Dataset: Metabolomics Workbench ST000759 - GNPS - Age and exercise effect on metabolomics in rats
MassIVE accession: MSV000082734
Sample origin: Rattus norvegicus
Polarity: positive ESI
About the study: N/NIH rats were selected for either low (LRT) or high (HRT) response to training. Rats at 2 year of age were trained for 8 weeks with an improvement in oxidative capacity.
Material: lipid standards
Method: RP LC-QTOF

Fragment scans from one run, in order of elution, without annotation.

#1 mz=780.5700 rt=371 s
100.1115:3 119.0867:1 184.0695:3 413.2690:11 556.5009:3 579.5330:9 680.4933:12 681.4647:4 721.4739:1 739.5310:4 739.5707:29 739.6074:1 778.0960:6 780.5652:100

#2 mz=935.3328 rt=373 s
100.1126:8 101.1161:5 527.3109:2 611.9841:2 673.9872:3 739.5765:3 740.5671:2 750.4209:1 761.0579:2 762.0718:10 762.1099:1 824.0831:2 875.5766:2 935.3272:100

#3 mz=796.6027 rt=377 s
198.9740:8 262.0499:12 263.0508:4 579.5303:100 580.5334:59 701.2673:6 737.4341:6 779.5629:12 796.5996:91

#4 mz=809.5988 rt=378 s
59.0628:3 184.0723:1 451.2172:1 579.5327:4 580.5334:1 721.4871:1 722.4797:16 724.5884:1 724.6079:1 764.5502:2 809.5963:100

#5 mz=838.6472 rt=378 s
88.1129:8 579.5113:1 579.5323:3 580.5441:1 721.4701:2 739.5755:3 740.5685:6 756.5347:1 765.5436:1 778.5063:1 780.5522:10 806.9792:3 838.6509:100

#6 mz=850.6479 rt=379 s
341.0192:4 355.0678:9 429.0912:5 445.1233:4 579.5319:6 789.4806:6 790.4950:100 850.6521:30

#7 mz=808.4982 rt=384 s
451.2193:3 721.4716:38 808.5016:100

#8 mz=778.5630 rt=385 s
579.5337:100 593.5464:17 778.5596:61

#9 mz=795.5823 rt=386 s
579.5323:100 700.2667:4 778.5643:17

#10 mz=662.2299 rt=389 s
100.1109:4 525.2116:3 537.2413:3 555.2668:6 600.0325:13 662.2322:100

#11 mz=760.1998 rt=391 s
207.0316:3 223.0644:4 266.9896:3 267.0020:4 281.0493:10 341.0175:12 355.0693:32 371.1018:40 429.0853:14 445.1220:10 503.0997:3 579.5361:5 653.1259:4 760.2029:100

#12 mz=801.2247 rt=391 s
59.0632:5 632.9363:4 678.9606:12 740.6278:2 770.0823:10 801.2180:100
